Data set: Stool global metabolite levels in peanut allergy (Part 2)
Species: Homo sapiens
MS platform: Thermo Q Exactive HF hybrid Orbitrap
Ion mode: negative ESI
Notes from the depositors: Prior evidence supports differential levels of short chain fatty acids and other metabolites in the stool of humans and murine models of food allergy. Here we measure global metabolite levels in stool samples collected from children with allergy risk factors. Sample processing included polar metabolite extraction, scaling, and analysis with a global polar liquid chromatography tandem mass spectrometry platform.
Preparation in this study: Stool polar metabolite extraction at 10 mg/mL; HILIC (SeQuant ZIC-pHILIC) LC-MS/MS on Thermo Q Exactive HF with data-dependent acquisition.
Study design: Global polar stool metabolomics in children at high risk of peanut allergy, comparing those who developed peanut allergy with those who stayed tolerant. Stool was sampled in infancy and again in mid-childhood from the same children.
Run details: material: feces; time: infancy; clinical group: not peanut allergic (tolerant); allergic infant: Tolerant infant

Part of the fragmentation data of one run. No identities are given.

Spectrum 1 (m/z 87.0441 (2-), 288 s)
87.0442	100
70.6159	1
70.6201	1
73.7745	1
76.9949	1
73.6773	1
80.2238	1
80.3535	1
101.7207	1
70.6356	1
84.0470	1
76.9151	1
82.6191	1
70.6395	1
73.7384	1
73.6419	1
73.7316	1
60.6649	1

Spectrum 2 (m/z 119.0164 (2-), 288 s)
88.0217	100
70.6168	99
86.3657	96
77.9440	93
60.0499	91
70.6363	89
80.3639	88
133.8045	88
76.9640	88
73.6486	85
107.8843	85
70.6120	84
76.8913	84
84.0402	82
87.9944	81
76.9077	80
92.3314	79
76.9579	78

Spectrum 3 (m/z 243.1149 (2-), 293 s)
243.1153	100
96.9592	19
79.9563	2
389.2719	1
345.1390	1
199.1340	1

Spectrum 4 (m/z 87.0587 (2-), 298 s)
87.0442	100

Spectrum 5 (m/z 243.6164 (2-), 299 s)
243.6169	100
96.9591	17
79.9564	2
390.2748	1
346.1428	1

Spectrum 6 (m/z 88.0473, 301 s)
88.0475	100

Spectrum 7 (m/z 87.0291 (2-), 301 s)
87.0442	100

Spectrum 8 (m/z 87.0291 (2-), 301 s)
87.0442	100

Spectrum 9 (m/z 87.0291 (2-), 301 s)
87.0442	100

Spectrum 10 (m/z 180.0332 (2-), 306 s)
180.0333	100
79.9564	33
106.9799	6
80.9642	4
124.0069	2

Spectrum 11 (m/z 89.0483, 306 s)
89.0483	100
71.0128	2
83.1192	2

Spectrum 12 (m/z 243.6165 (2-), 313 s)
243.6170	100
96.9592	17
79.9563	2
390.2747	1
98.9549	1
346.1432	1

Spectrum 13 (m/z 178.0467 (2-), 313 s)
79.9564	100
163.0759	13
178.0471	10
134.0349	6

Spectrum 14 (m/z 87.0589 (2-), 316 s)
87.0442	100
86.3626	1

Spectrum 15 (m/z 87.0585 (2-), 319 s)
77.0615	100

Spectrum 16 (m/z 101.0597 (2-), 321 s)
101.0599	100
56.9946	2
60.9921	1
76.1804	1
96.2250	1
87.2059	1
83.2903	1
83.2610	1

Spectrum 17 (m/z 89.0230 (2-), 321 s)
89.0235	100
83.2828	2
83.3168	2
83.3224	2
87.0513	2
77.9425	2
79.5690	2
83.1095	2
83.1154	2
59.0126	2
76.2249	2
100.7889	2
83.3115	2
79.5393	2
83.2749	2
97.4443	2
71.0126	2
58.9364	2

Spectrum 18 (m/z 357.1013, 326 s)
357.1022	100
79.9564	36
163.0760	5
243.0339	3
80.9642	2
313.1964	2
300.3290	1

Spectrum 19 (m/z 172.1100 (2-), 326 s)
172.1102	100
257.1765	6
300.3238	3
128.1074	2
133.9062	1
163.1043	1
209.7933	1
116.0712	1
96.2213	1
184.4676	1
58.9337	1
107.8757	1
83.5583	1
270.4131	1
87.2715	1
88.0389	1
76.1944	1
79.7260	1

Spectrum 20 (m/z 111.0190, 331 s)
111.0190	100
81.0445	4
107.8775	3
76.0470	3

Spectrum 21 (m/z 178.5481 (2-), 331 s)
79.9564	100
277.1407	25
81.9522	12
178.5482	11
164.0793	8
233.1505	7
163.0757	7
276.1370	5
80.9558	4

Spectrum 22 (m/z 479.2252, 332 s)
225.0883	100

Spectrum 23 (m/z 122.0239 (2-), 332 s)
122.0238	100
78.0341	22
133.8223	5
76.8661	5
84.0388	4
76.9890	4
84.2151	4
86.3595	3
96.7813	3
84.0977	3
73.6320	3
107.8773	3
70.6919	3
96.9064	3
80.3186	3
88.0071	3
56.1760	3
88.2034	3

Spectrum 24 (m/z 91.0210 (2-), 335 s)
74.9898	100
93.0004	71
91.0211	16
59.9663	11
75.9613	5

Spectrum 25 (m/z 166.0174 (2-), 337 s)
166.0176	100
79.9564	43
122.0685	8
120.0527	6
80.9641	2

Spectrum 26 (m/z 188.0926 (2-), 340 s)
188.0926	100
142.0867	29
116.0497	19
114.0914	8
58.0287	7
87.0077	7
118.0291	5
100.0758	4
144.0443	4
146.0812	3
170.0451	3
68.0492	2
126.0552	2

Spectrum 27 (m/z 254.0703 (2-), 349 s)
254.0708	100
124.0066	21
79.9564	16
106.9799	4
80.9641	3
211.1276	3
152.0014	2

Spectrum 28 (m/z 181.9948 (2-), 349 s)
181.9949	100
95.9335	36
58.0288	10
94.0287	7
108.0445	5
96.9413	4
118.0319	4
138.0554	3
66.0338	2

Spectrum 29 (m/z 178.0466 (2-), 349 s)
134.0604	100
79.9563	74
178.0503	62
92.0496	20
276.1373	17
163.0758	9
232.1472	5

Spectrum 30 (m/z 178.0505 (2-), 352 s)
134.0604	100
178.0506	54
79.9564	23
92.0497	21
276.1375	5
